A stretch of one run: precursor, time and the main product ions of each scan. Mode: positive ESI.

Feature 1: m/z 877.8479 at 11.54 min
	226.9524;100
	265.9612;48
	294.9412;30
	336.9285;28
	362.9268;44
	401.9402;35
	404.9173;76
	430.9152;54
	469.9358;36
	472.9032;43
	502.8881;29
	540.8743;32
	717.2709;29
	807.5630;40

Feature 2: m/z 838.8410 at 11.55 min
	132.9875;10
	158.9625;32
	179.1227;14
	226.9520;66
	228.9693;13
	362.9301;83
	363.9193;11
	409.1508;12
	430.9151;100
	431.9064;14
	498.9057;27
	502.8836;10
	771.5446;14
	772.5162;10

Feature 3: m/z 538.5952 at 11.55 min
	129.9895;24
	134.9983;9
	158.9657;22
	172.1128;10
	197.9727;10
	200.9509;34
	226.9538;14
	255.1232;10
	265.9590;10
	282.3172;14
	446.2319;9
	520.5843;12
	521.5868;20
	538.5937;100

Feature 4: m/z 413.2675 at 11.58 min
	116.0526;47
	123.0389;42
	135.1050;46
	150.1274;100
	162.9358;52
	171.0065;51
	208.9550;37
	274.1502;43
	340.1978;50
	345.2622;32
	366.3439;40
	371.1631;32
	411.2371;35
	411.3016;23

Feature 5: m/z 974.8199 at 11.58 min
	158.9593;14
	226.9538;61
	265.9579;13
	296.9435;13
	311.2093;12
	362.9296;17
	430.9134;77
	498.8955;60
	500.9218;14
	566.8910;100
	634.8748;33
	702.8748;30
	770.8814;23
	971.7614;15

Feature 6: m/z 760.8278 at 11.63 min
	129.9866;36
	158.9650;40
	164.0070;28
	184.0725;97
	200.9549;39
	202.9998;28
	226.9523;100
	277.9296;28
	294.9413;28
	352.8975;43
	362.9341;68
	422.8760;28
	494.5735;38
	559.4264;31

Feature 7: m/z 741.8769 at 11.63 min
	158.9656;54
	226.9522;100
	333.9535;38
	336.9295;46
	362.9278;28
	381.2997;29
	401.9414;23
	404.9167;29
	430.9088;24
	469.9308;24
	472.9016;55
	538.9297;24
	612.9697;23
	654.8792;23

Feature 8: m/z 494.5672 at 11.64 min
	136.0041;3
	158.9683;5
	172.1154;3
	178.9123;3
	186.9929;3
	226.2221;3
	226.9467;3
	242.2863;4
	254.2862;2
	270.3084;2
	309.1658;3
	312.8264;3
	323.1784;2
	494.5688;100

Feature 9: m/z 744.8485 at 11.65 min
	158.9633;35
	195.0934;24
	226.9512;70
	270.9825;38
	336.9291;100
	339.8969;28
	404.9181;31
	406.9554;27
	430.9091;31
	469.9316;43
	472.8995;96
	474.9448;59
	499.9112;23
	540.8911;40

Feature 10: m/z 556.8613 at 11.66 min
	149.0348;36
	150.9799;42
	158.9650;73
	195.1046;41
	200.9521;77
	216.9251;100
	217.0789;43
	217.1112;33
	226.9512;63
	298.9187;35
	301.2078;40
	308.9055;33
	476.8665;40
	554.8727;45

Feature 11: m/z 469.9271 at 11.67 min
	90.9766;28
	99.0824;20
	129.9893;100
	130.9892;21
	158.9647;29
	194.0968;27
	197.9754;40
	200.9589;55
	249.1097;18
	265.9612;23
	270.3182;24
	289.1555;19
	312.8898;30
	467.2544;19

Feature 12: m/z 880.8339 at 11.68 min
	200.9492;62
	226.9525;100
	242.9323;51
	265.9585;67
	305.1547;39
	336.9335;47
	378.9136;41
	401.9449;67
	404.9137;65
	405.9254;44
	469.9250;52
	472.9083;82
	537.9138;49
	608.8867;49

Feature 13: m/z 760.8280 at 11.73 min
	135.0047;17
	158.9608;10
	184.0744;35
	199.0270;11
	224.0988;11
	226.9523;100
	270.9839;10
	284.9172;11
	338.9619;11
	354.9080;16
	362.9221;15
	419.9640;11
	477.2273;11
	757.4688;11

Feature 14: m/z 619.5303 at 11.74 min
	100.9953;14
	129.9911;19
	158.9679;21
	200.9481;14
	226.9523;26
	298.9128;14
	307.2581;15
	312.3338;15
	313.2771;27
	392.7043;14
	413.2615;14
	476.2713;14
	556.8217;14
	619.5324;100

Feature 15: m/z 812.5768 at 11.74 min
	129.9866;10
	150.1285;100
	151.1307;10
	200.9527;12
	226.9513;37
	242.9198;8
	265.9607;14
	294.9457;11
	336.9302;16
	362.9323;12
	472.8967;11
	491.9206;8
	746.5194;10
	810.7767;9

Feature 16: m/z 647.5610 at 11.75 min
	106.9631;32
	197.9727;34
	200.9519;63
	226.9231;40
	226.9537;100
	239.1288;36
	243.9405;38
	244.9496;38
	282.3164;35
	307.2198;33
	398.9165;37
	465.2475;33
	645.5354;53
	647.5636;74

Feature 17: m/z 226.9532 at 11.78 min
	97.1015;57
	111.1151;49
	128.1434;44
	158.9593;24
	165.0971;5
	166.0600;57
	167.0720;51
	183.0939;100
	184.1026;48
	184.8464;19
	210.1131;17
	211.1015;32
	211.1268;30
	212.1460;46

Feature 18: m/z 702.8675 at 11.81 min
	107.0866;4
	158.9649;11
	184.0766;11
	202.9856;4
	226.9535;100
	227.9651;4
	294.9420;14
	295.9600;4
	296.9949;4
	339.2859;7
	362.9287;21
	363.9293;5
	430.9157;7
	691.2607;4

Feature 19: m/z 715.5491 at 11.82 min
	135.0033;31
	150.1261;22
	158.9668;19
	226.9482;40
	242.9294;20
	243.9476;19
	270.9763;24
	336.9387;33
	466.8716;19
	476.7883;20
	478.8808;21
	646.5400;30
	647.5566;100
	648.5555;57

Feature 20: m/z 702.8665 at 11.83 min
	90.9747;4
	150.1314;5
	158.9649;18
	184.0762;11
	226.9530;100
	294.9425;17
	339.2889;4
	362.9271;31
	364.2672;7
	430.9175;9
	502.9595;4
	556.8217;4
	621.5334;4
	633.4499;4

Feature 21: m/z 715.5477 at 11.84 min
	226.9551;33
	243.9445;20
	247.0096;21
	311.0092;21
	323.1462;20
	362.9312;31
	421.8845;21
	469.8477;21
	485.9402;21
	606.7967;20
	645.5381;25
	646.5585;45
	647.5591;100
	648.5630;45

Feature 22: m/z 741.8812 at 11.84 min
	146.9792;23
	158.9628;27
	190.0533;21
	200.9527;74
	226.9541;100
	243.9445;23
	262.9480;25
	265.9652;42
	336.9326;43
	401.9295;22
	404.9195;37
	406.1877;21
	430.9135;56
	473.0844;21

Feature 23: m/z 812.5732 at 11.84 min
	150.1295;100
	151.1301;12
	158.9653;9
	226.9538;7
	265.9637;12
	270.9804;11
	310.9285;6
	336.9340;24
	362.9325;14
	404.9158;17
	430.9253;7
	437.8967;6
	469.9038;7
	648.5842;6

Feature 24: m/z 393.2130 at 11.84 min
	133.9578;100
	142.9370;81
	149.0275;86
	150.0350;73
	159.0370;76
	188.0448;10
	219.0067;56
	221.1176;66
	235.1295;68
	261.1825;77
	277.1405;65
	333.2010;71
	335.1401;27

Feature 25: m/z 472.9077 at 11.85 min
	129.9908;38
	135.0016;100
	158.9618;19
	172.1181;14
	179.0747;14
	197.9727;18
	200.9544;47
	202.9970;18
	226.9604;19
	262.9061;20
	266.9682;15
	301.1387;20
	389.2531;16
	471.3270;13

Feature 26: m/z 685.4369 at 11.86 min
	200.9498;12
	226.9522;12
	242.9302;10
	335.2531;10
	336.9302;10
	358.1472;13
	411.1967;11
	482.5199;10
	608.8771;10
	615.5113;15
	619.5306;83
	620.5329;21
	665.7412;10
	685.4384;100

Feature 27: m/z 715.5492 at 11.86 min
	158.9662;15
	164.1421;14
	226.9563;38
	240.9603;15
	304.9809;20
	375.9326;14
	378.2282;14
	380.8763;14
	482.5389;17
	616.8140;16
	647.3785;17
	647.5647;100
	648.5654;32
	713.6579;16

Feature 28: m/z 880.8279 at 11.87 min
	226.9532;100
	342.9823;34
	362.9232;46
	401.9403;50
	404.9117;36
	406.9637;45
	430.9126;68
	434.8908;33
	469.9287;31
	472.9057;49
	474.9467;43
	540.8926;51
	566.9026;46
	677.8839;31

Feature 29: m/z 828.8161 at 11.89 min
	164.1421;86
	226.9484;99
	265.9644;61
	420.8984;70
	441.3016;62
	488.8628;100
	489.9081;59
	539.6137;62
	560.0338;58
	624.8373;59
	691.9254;68
	692.8187;83
	692.8524;75
	694.8462;66

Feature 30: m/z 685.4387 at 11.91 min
	135.0033;19
	200.9521;19
	226.9527;17
	229.0114;21
	296.1586;17
	363.3333;19
	462.8681;18
	615.0162;20
	615.5052;37
	619.5289;60
	620.5355;23
	664.4376;20
	683.6552;21
	685.4374;100

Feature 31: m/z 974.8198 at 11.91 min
	213.9033;26
	226.9510;39
	227.9538;28
	362.9302;49
	430.9209;100
	498.9004;60
	503.9106;25
	566.8931;78
	567.9044;47
	619.5381;38
	634.8814;42
	702.8607;26
	760.8466;24
	907.4720;22

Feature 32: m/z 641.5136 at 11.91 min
	153.0041;20
	158.9666;47
	226.9556;66
	235.9266;22
	265.9623;36
	294.9509;21
	320.9462;21
	337.2603;21
	369.8912;25
	391.3046;23
	437.2181;27
	447.9093;27
	573.5273;21
	641.5052;100

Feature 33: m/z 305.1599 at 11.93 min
	91.0553;69
	92.0580;52
	198.2164;54
	205.9909;64
	212.2380;100
	242.9850;23
	249.2260;48
	250.0718;54
	262.1354;65
	289.1656;58
	290.1770;67
	292.1072;32
	303.1486;59

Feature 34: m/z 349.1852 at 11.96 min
	122.0959;14
	281.1105;20
	317.2099;16
	347.2043;13
	349.1880;100

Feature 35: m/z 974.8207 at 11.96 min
	200.9549;37
	226.9538;79
	227.9586;23
	284.9878;23
	362.9324;32
	430.9179;100
	434.0487;23
	498.8947;28
	499.9201;28
	566.8892;82
	634.8815;47
	648.5640;24
	772.2634;40
	819.3162;23

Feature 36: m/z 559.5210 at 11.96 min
	135.0102;8
	164.1396;7
	216.9197;7
	217.0731;11
	218.0888;8
	226.9557;22
	239.9623;8
	287.1319;8
	288.1512;8
	311.9013;11
	312.8772;7
	353.0882;7
	538.8327;9
	559.5195;100

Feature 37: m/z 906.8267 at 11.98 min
	158.9642;16
	226.9532;71
	270.9698;13
	362.9290;43
	364.9359;16
	430.9158;100
	432.9232;13
	498.9062;80
	499.8966;22
	510.8635;13
	566.8902;15
	597.9266;14
	634.8652;17
	770.8482;15

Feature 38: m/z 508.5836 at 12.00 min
	129.9866;17
	140.1384;11
	158.9649;14
	242.2782;10
	256.3038;11
	270.3215;16
	282.3097;12
	287.1555;12
	311.1250;10
	371.1822;10
	390.1685;11
	420.8698;10
	493.5683;10
	508.5787;100

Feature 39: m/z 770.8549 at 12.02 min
	108.0837;10
	130.9709;6
	202.9941;7
	218.9213;7
	226.9537;100
	228.9620;7
	294.9399;18
	295.9413;7
	305.9688;7
	362.9290;60
	363.9405;10
	415.2787;7
	430.9179;32
	498.8987;8

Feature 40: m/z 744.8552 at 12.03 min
	150.1301;26
	165.0511;21
	200.9522;65
	226.9516;75
	242.9788;21
	265.9612;74
	269.9649;22
	270.9797;56
	333.9535;22
	336.9347;100
	404.9198;59
	406.9581;31
	430.9087;27
	472.9038;25

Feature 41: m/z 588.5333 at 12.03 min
	134.9996;10
	136.1136;9
	149.0907;8
	150.1277;9
	158.9635;17
	190.9350;10
	230.9279;8
	271.1139;8
	287.0409;8
	291.1828;8
	298.9256;8
	401.9312;9
	501.4119;9
	588.5369;100

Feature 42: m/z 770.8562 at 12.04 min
	123.0434;7
	158.9662;17
	164.0045;9
	226.9525;100
	227.9571;13
	228.9598;7
	294.9406;33
	304.9913;9
	352.9050;7
	362.9311;46
	430.9146;60
	498.8997;22
	566.8931;7
	755.8265;9

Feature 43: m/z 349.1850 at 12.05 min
	337.1397;2
	347.2191;17
	349.1852;100

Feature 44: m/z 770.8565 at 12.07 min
	120.9660;8
	158.9642;18
	176.9796;7
	200.9521;8
	226.9525;100
	294.9391;15
	362.9283;44
	379.3088;6
	414.2682;7
	430.9151;24
	431.9179;13
	498.8972;9
	547.2687;6
	591.3362;8

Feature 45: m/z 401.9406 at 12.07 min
	129.9867;100
	135.0009;22
	137.0598;30
	150.1277;23
	158.9683;28
	161.1093;20
	177.0908;34
	233.0832;40
	249.1945;23
	283.2702;20
	340.3630;20
	362.9199;42
	389.1667;21
	399.1550;26

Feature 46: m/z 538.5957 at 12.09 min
	129.9880;21
	135.0033;8
	158.9678;25
	200.9526;37
	226.9464;7
	265.9590;8
	282.2808;12
	282.3192;18
	283.3204;10
	520.5870;21
	535.8203;7
	536.5732;11
	536.6067;8
	538.5966;100

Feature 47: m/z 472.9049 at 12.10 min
	135.0028;78
	200.9525;100
	201.9595;25
	221.9707;22
	226.9516;48
	227.9495;24
	228.9482;22
	239.0826;22
	271.0255;25
	279.1486;25
	286.0235;21
	319.2229;21
	413.2639;23
	471.3977;22

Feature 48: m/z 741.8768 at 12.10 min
	148.1081;39
	158.9598;40
	200.9521;36
	226.9525;70
	227.9556;38
	265.9628;67
	268.9457;55
	334.9289;34
	336.9303;100
	362.9354;35
	404.9177;87
	413.2494;35
	430.9223;65
	653.0673;35

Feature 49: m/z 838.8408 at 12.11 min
	158.9664;22
	184.0706;10
	226.9522;76
	227.9515;12
	362.9266;81
	363.0677;11
	429.1534;11
	430.9160;100
	431.9185;16
	498.9043;44
	499.9030;11
	566.8978;26
	592.8132;11
	665.5718;11

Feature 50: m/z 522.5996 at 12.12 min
	130.1589;9
	150.1325;11
	158.9618;7
	226.9523;16
	250.1568;10
	271.3270;8
	274.9482;10
	294.2950;10
	320.1267;12
	377.2380;10
	506.5364;7
	520.5796;11
	520.8075;16
	522.5984;100

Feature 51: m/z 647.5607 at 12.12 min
	122.0212;16
	152.9992;15
	200.9498;43
	226.9534;21
	239.1226;17
	239.9682;17
	240.9109;16
	242.9211;27
	265.9676;16
	270.9771;15
	309.9879;19
	408.9237;16
	571.7985;22
	647.5574;100

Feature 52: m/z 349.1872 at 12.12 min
	101.9717;14
	142.9632;17
	155.0715;33
	155.1335;3
	159.0370;22
	162.9409;20
	164.8901;8
	216.0773;6
	269.0762;24
	276.1541;13
	276.1772;16
	292.1888;5
	349.1834;100

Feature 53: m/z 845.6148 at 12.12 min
	153.0484;23
	200.9577;25
	226.9520;100
	290.1513;28
	336.9387;25
	337.9258;24
	362.9312;30
	437.1848;22
	466.8544;22
	515.9817;23
	747.5274;22
	780.5982;22
	841.0253;23
	845.6181;55

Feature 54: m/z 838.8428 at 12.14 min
	158.9670;17
	173.1195;12
	215.0633;10
	226.9534;78
	270.9861;12
	294.9448;15
	362.9298;74
	420.8862;12
	430.9163;100
	479.0986;13
	484.9799;10
	498.9064;52
	566.8980;16
	774.7874;12

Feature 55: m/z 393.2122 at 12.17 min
	120.9879;14
	121.0273;14
	149.0264;25
	151.0264;25
	188.9848;17
	195.0990;26
	210.1246;22
	222.9146;18
	281.8885;23
	366.2106;26
	391.2070;18
	391.2621;18
	393.2112;100

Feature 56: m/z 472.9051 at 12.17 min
	123.0434;45
	129.9889;33
	132.9944;34
	135.0055;100
	158.9643;39
	172.1249;56
	200.9555;56
	202.9957;40
	226.9471;74
	311.0162;44
	335.1948;48
	359.2365;49
	386.1300;48
	471.3141;39

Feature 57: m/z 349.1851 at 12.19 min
	129.9889;21
	142.9561;17
	150.1252;21
	209.0787;15
	213.0107;18
	231.0912;21
	250.2544;21
	290.9519;12
	294.1789;27
	310.1569;12
	326.1044;15
	331.2096;12
	349.1838;100

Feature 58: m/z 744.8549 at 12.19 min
	158.9656;21
	195.1018;24
	200.9538;84
	226.9544;39
	265.9629;37
	266.9608;19
	268.9402;21
	270.9785;30
	336.9273;100
	362.9263;25
	401.9327;29
	404.9135;24
	474.9649;19
	610.9610;19

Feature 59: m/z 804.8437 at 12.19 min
	158.9636;14
	226.9539;100
	353.2677;14
	362.9361;28
	411.1967;14
	430.9133;35
	431.9326;15
	447.1614;15
	498.9072;17
	529.8710;14
	599.9819;14
	622.8738;16
	665.5781;18
	667.5510;14

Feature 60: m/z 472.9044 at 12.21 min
	129.9866;61
	130.0138;45
	132.9829;32
	135.0055;99
	158.9603;49
	200.9530;100
	268.9555;32
	277.1306;34
	281.1439;32
	300.9453;43
	417.3781;38
	454.3613;41
	471.3329;52
	471.3717;43

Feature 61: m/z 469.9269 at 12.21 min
	107.9658;35
	116.0517;33
	129.9884;100
	158.9648;58
	191.0726;31
	197.9773;54
	200.9517;31
	223.0305;31
	226.0365;34
	240.0622;36
	265.9573;36
	266.9682;41
	403.2050;36
	403.3209;34

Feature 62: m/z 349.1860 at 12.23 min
	221.1117;13
	245.0742;17
	262.0871;9
	267.0430;14
	306.0210;11
	349.1825;100

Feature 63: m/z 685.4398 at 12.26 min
	158.9653;15
	200.9505;14
	226.9547;38
	294.9459;21
	356.0787;14
	360.0517;16
	402.9492;15
	414.9908;13
	434.8908;14
	472.9199;14
	485.9182;14
	666.6401;16
	682.5903;16
	685.4333;100

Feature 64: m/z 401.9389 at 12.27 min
	129.9902;100
	130.9914;95
	150.1277;28
	225.0024;44
	226.9590;34
	260.1094;30
	265.9741;35
	283.2518;68
	311.3006;31
	387.1983;29
	399.2147;28
	399.3022;35
	400.2333;28
	400.2771;30

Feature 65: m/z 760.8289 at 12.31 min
	158.9667;28
	226.9546;100
	270.9790;25
	294.9350;29
	296.9949;29
	336.9335;38
	352.8952;26
	352.9274;31
	362.9272;45
	420.8911;60
	421.9034;42
	488.8618;23
	502.9014;24
	721.8781;27

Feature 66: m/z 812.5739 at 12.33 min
	134.0983;14
	150.1277;100
	158.9638;16
	200.9550;12
	226.9516;25
	265.9621;12
	270.9774;23
	294.9439;21
	336.9284;35
	362.9237;15
	404.9172;17
	406.9597;12
	469.9326;15
	502.8836;15

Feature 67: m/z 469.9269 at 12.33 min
	129.9903;100
	130.9869;23
	132.9898;32
	151.1340;38
	158.9646;35
	197.9755;22
	200.9525;59
	222.9087;28
	240.9171;37
	265.9644;34
	364.8598;29
	370.8755;21
	467.5057;26
	468.2874;32

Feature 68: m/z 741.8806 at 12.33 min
	129.9882;27
	130.9960;28
	135.0017;38
	200.9535;55
	221.0821;29
	226.9508;95
	238.9565;26
	265.9621;100
	333.9535;32
	336.9302;36
	362.9154;44
	381.3028;40
	401.9445;34
	404.9195;37

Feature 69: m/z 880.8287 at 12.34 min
	150.1252;57
	226.9557;100
	270.9828;37
	309.1378;43
	362.9184;42
	469.9728;40
	471.2249;39
	537.9196;38
	605.9070;60
	608.8703;46
	610.9249;49
	624.8522;39
	676.8701;58
	678.9196;47

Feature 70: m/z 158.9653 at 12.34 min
	118.0658;30
	131.0529;6
	131.0734;32
	143.0732;65
	144.9187;12
	145.0721;21
	146.0862;100

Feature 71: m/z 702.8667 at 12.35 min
	121.1061;4
	137.0039;4
	150.1325;4
	158.9619;13
	184.0733;8
	226.9532;100
	227.9612;6
	230.9269;4
	243.0874;4
	294.9398;18
	339.2902;11
	362.9295;35
	430.9142;16
	680.8354;5

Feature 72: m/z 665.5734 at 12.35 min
	158.9648;25
	177.0458;14
	200.9488;13
	226.9529;100
	265.9650;14
	283.2626;70
	284.2759;16
	301.2250;13
	311.2950;65
	408.9197;12
	430.9044;13
	495.2720;13
	648.7971;13
	665.5732;23

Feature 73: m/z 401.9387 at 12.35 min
	121.0602;18
	122.1047;20
	129.9873;100
	130.9914;15
	197.9783;25
	200.9549;15
	283.2645;36
	284.2524;24
	311.2935;15
	343.2698;22
	361.1326;16

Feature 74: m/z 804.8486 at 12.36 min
	138.1290;28
	158.9629;36
	226.9515;100
	227.9555;23
	294.9346;27
	362.9301;33
	406.9437;23
	413.2762;33
	430.9162;26
	433.9202;27
	517.2256;27
	647.8343;23
	665.5734;39
	761.6373;24

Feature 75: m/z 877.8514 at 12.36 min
	200.9554;47
	226.9547;100
	249.1537;81
	331.1553;48
	401.9297;71
	404.9572;48
	430.9218;48
	469.9254;89
	472.9084;60
	498.9088;56
	537.9159;81
	542.9288;70
	616.7893;65
	782.8461;52

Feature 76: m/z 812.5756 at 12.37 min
	135.1048;8
	150.1290;100
	158.9646;10
	184.0841;9
	200.9539;14
	226.9539;26
	265.9645;16
	270.9786;20
	336.9328;23
	401.9328;9
	404.9123;14
	472.9119;15
	475.0473;8
	810.7653;9

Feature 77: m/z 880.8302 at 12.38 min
	177.0564;41
	217.1024;45
	226.9510;100
	237.1111;45
	265.9514;47
	265.9741;50
	305.9896;39
	336.9401;45
	608.8773;69
	610.9187;40
	673.8878;55
	677.8748;40
	806.7469;39
	878.7580;39

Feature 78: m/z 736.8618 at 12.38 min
	135.0042;24
	136.1132;27
	158.9653;21
	226.9530;100
	329.9576;21
	361.2838;26
	397.0068;21
	404.9172;20
	430.9207;30
	498.9068;21
	534.2228;24
	539.5988;23
	566.9216;23
	626.1812;23

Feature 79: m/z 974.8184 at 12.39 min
	158.9618;20
	226.9513;48
	265.2670;19
	282.9320;18
	362.9280;37
	430.9145;100
	498.9069;57
	499.0094;16
	499.9089;18
	566.8945;28
	630.6364;24
	634.8716;45
	702.8642;20
	703.8810;20

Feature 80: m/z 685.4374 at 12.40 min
	135.0056;33
	158.9747;15
	200.9577;15
	226.9543;40
	265.9482;15
	298.9230;16
	326.9028;16
	352.8937;17
	362.9236;33
	376.9134;16
	388.9351;20
	430.9322;19
	683.5702;23
	685.4390;100

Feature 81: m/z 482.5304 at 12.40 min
	162.9383;29
	214.2702;26
	217.1112;25
	240.2133;25
	244.7970;30
	254.2883;90
	255.2853;25
	258.2872;27
	282.3063;29
	286.3173;28
	287.3066;26
	441.2974;29
	464.5108;55
	482.5366;100

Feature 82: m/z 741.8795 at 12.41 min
	135.0079;20
	158.9613;30
	184.0733;19
	200.9534;52
	226.9532;80
	265.9639;100
	334.9580;19
	336.9306;30
	396.8839;20
	403.2849;24
	404.9139;46
	447.9108;21
	472.9156;23
	707.9684;25

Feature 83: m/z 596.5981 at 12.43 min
	129.9889;20
	135.0033;50
	200.9541;37
	216.9236;33
	226.9551;75
	258.9103;20
	312.3221;20
	330.9923;21
	340.3608;46
	341.3632;27
	362.9275;22
	492.5626;22
	531.4390;21
	596.6055;100

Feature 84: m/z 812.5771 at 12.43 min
	129.9919;10
	135.0017;22
	150.1297;100
	200.9513;16
	226.9522;38
	265.9727;12
	266.9747;10
	270.9823;10
	336.9319;31
	362.9343;19
	404.9131;21
	472.9013;20
	474.9417;20
	558.8146;13

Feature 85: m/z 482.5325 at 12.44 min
	135.0033;14
	155.0690;16
	158.9367;18
	183.0703;16
	218.9243;17
	226.9530;17
	235.1020;15
	237.0682;14
	240.2764;18
	253.1466;16
	254.2866;34
	286.3164;19
	465.5256;17
	482.5316;100

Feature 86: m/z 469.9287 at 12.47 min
	129.9892;100
	158.9643;64
	189.1463;55
	197.9801;36
	200.9562;63
	230.9279;52
	247.1160;35
	265.9606;46
	300.1345;47
	347.0522;52
	414.1682;52
	439.1970;34
	467.2759;54
	467.3103;48

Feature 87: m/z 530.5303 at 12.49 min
	137.0598;53
	158.9657;56
	217.9301;55
	226.9471;69
	249.1066;71
	260.8706;50
	264.1920;49
	317.2347;68
	329.2350;50
	397.1813;57
	480.3234;63
	488.5012;54
	528.5497;60
	530.5264;100

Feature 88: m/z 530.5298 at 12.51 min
	123.0456;12
	158.9652;36
	162.9434;10
	189.9847;10
	246.8970;13
	284.9004;10
	305.1617;14
	307.1360;11
	309.1308;11
	362.9236;10
	486.3921;13
	528.5515;17
	528.5617;10
	530.5315;100

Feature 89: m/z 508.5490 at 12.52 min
	123.1206;4
	129.9863;3
	174.9494;2
	254.2846;2
	256.2546;3
	256.2682;3
	257.2861;3
	281.1405;3
	282.3087;3
	312.3338;3
	315.9033;3
	371.1630;3
	464.5138;5
	508.5478;100

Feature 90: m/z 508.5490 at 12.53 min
	242.2844;4
	243.0625;3
	254.2821;4
	256.2650;3
	276.9417;4
	280.2982;3
	284.2953;9
	292.1242;4
	340.9801;5
	371.1592;4
	381.0628;3
	506.2764;4
	506.3796;4
	508.5475;100

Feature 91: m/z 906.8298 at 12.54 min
	158.9663;17
	226.9533;90
	227.9539;19
	265.9644;15
	339.2148;19
	362.9295;57
	363.9253;15
	404.9091;15
	430.9152;100
	498.9043;43
	566.8854;21
	634.8701;24
	636.9039;15
	859.4030;15

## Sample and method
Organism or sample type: Homo sapiens
Instrument: maXis
Material: sputum
Method: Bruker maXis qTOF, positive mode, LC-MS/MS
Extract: ethyl acetate then methanol
Clinical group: cystic fibrosis
Title: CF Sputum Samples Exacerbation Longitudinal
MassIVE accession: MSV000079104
